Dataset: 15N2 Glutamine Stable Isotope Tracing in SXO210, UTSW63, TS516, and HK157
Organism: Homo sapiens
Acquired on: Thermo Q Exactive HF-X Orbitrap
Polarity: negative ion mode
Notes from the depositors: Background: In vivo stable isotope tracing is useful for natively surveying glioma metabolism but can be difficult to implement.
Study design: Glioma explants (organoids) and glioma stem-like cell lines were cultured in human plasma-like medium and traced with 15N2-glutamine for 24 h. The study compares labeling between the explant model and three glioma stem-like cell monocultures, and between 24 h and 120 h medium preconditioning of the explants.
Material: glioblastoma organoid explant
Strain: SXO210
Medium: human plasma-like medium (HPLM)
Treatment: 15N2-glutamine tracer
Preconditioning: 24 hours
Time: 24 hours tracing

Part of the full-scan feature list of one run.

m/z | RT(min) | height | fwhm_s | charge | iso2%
269.212 | 14.32 | 5.4e4 | 17 | - | -
488.905 | 14.32 | 4.0e4 | 14 | - | -
164.463 | 14.32 | 4.0e4 | 13 | - | -
140.035 | 14.32 | 3.9e4 | 18 | - | -
165.002 | 14.34 | 1.9e5 | 15 | - | -
121.021 | 14.34 | 6.4e4 | 18 | - | -
305.023 | 14.34 | 5.0e4 | 25 | - | -
356.898 | 14.34 | 4.7e4 | 14 | - | -
212.979 | 14.34 | 4.3e4 | 13 | - | -
194.903 | 14.34 | 4.3e4 | 9 | - | -
292.958 | 14.36 | 2.4e5 | 75 | - | -
121.032 | 14.36 | 2.1e5 | 18 | - | -
196.970 | 14.36 | 1.4e5 | 81 | - | -
120.972 | 14.36 | 1.4e5 | 54 | - | -
263.012 | 14.36 | 5.6e4 | 15 | - | -
163.004 | 14.36 | 4.5e4 | 15 | - | -
412.863 | 14.36 | 4.1e4 | 13 | - | -
174.041 | 14.36 | 4.1e4 | 23 | - | -
101.042 | 14.36 | 3.8e4 | 5 | - | -
197.958 | 14.36 | 3.8e4 | 9 | - | -
112.040 | 14.36 | 3.8e4 | 12 | - | -
94.030 | 14.36 | 3.8e4 | 15 | - | -
121.005 | 14.37 | 3.4e5 | 7 | - | -
119.011 | 14.37 | 1.5e5 | 7 | - | -
165.983 | 14.37 | 1.1e5 | 9 | - | -
127.897 | 14.37 | 9.5e4 | 28 | - | -
171.066 | 14.37 | 7.4e4 | 28 | - | -
121.040 | 14.37 | 6.6e4 | 9 | - | -
410.928 | 14.37 | 5.8e4 | 24 | - | -
534.887 | 14.37 | 5.4e4 | 9 | - | -
234.921 | 14.37 | 5.2e4 | 9 | - | -
177.040 | 14.37 | 5.1e4 | 12 | - | -
131.071 | 14.37 | 4.6e4 | 10 | - | -
121.039 | 14.39 | 1.2e5 | 16 | - | -
118.009 | 14.39 | 6.4e4 | 15 | - | -
254.961 | 14.39 | 5.9e4 | 13 | - | -
155.947 | 14.39 | 5.6e4 | 10 | - | -
255.238 | 14.39 | 4.9e4 | 12 | - | -
335.902 | 14.39 | 4.8e4 | 10 | - | -
282.207 | 14.39 | 4.7e4 | 15 | - | -
118.969 | 14.39 | 4.5e4 | 13 | - | -
78.919 | 14.39 | 4.3e4 | 31 | - | -
219.007 | 14.39 | 4.1e4 | 13 | - | -
244.965 | 14.39 | 3.9e4 | 7 | - | -
173.082 | 14.41 | 4.6e4 | 12 | - | -
154.960 | 14.43 | 2.8e5 | 32 | - | -
139.938 | 14.43 | 6.3e4 | 106 | - | -
215.067 | 14.43 | 6.2e4 | 17 | - | -
156.944 | 14.43 | 5.1e4 | 20 | - | -
88.988 | 14.43 | 4.9e4 | 25 | - | -
71.014 | 14.43 | 4.4e4 | 7 | - | -
252.944 | 14.43 | 4.4e4 | 20 | - | -
115.015 | 14.43 | 3.8e4 | 24 | - | -
155.037 | 14.45 | 6.6e4 | 9 | - | -
251.947 | 14.45 | 6.4e4 | 24 | - | -
103.040 | 14.45 | 6.0e4 | 23 | - | -
141.048 | 14.45 | 5.8e4 | 40 | - | -
79.957 | 14.45 | 5.2e4 | 7 | - | -
278.929 | 14.45 | 4.9e4 | 17 | - | -
116.072 | 14.45 | 4.8e4 | 35 | - | -
87.010 | 14.45 | 3.8e4 | 8 | - | -
119.036 | 14.47 | 3.6e5 | 10 | - | -
106.041 | 14.47 | 2.6e5 | 7 | - | -
109.041 | 14.47 | 1.7e5 | 7 | - | -
166.025 | 14.47 | 1.6e5 | 6 | - | -
83.025 | 14.47 | 1.5e5 | 7 | - | -
119.059 | 14.47 | 1.5e5 | 9 | - | -
263.035 | 14.47 | 1.4e5 | 31 | - | -
85.029 | 14.47 | 1.1e5 | 8 | - | -
147.030 | 14.47 | 6.8e4 | 7 | - | -
194.910 | 14.47 | 6.7e4 | 9 | - | -
215.980 | 14.47 | 5.9e4 | 21 | - | -
490.840 | 14.47 | 5.0e4 | 14 | - | -
538.861 | 14.47 | 4.4e4 | 12 | - | -
123.009 | 14.47 | 4.4e4 | 28 | - | -
438.900 | 14.47 | 3.9e4 | 13 | - | -
266.151 | 14.47 | 3.8e4 | 9 | - | -
172.970 | 14.49 | 5.2e5 | 89 | - | -
165.026 | 14.49 | 2.5e5 | 6 | - | -
408.899 | 14.49 | 1.5e5 | 25 | - | -
484.880 | 14.49 | 9.6e4 | 12 | - | -
166.018 | 14.49 | 8.9e4 | 23 | - | -
149.944 | 14.49 | 8.8e4 | 52 | - | -
330.922 | 14.49 | 8.2e4 | 39 | - | -
119.031 | 14.49 | 8.0e4 | 13 | - | -
556.870 | 14.49 | 6.7e4 | 9 | - | -
356.814 | 14.49 | 6.5e4 | 6 | - | -
196.983 | 14.49 | 6.3e4 | 7 | - | -
389.891 | 14.49 | 4.2e4 | 14 | - | -
158.925 | 14.51 | 4.3e5 | 7 | - | -
225.248 | 14.51 | 1.8e5 | 7 | - | -
340.840 | 14.51 | 1.0e5 | 8 | - | -
178.972 | 14.51 | 1.0e5 | 13 | - | -
119.037 | 14.51 | 8.3e4 | 7 | - | -
242.985 | 14.51 | 4.5e4 | 21 | - | -
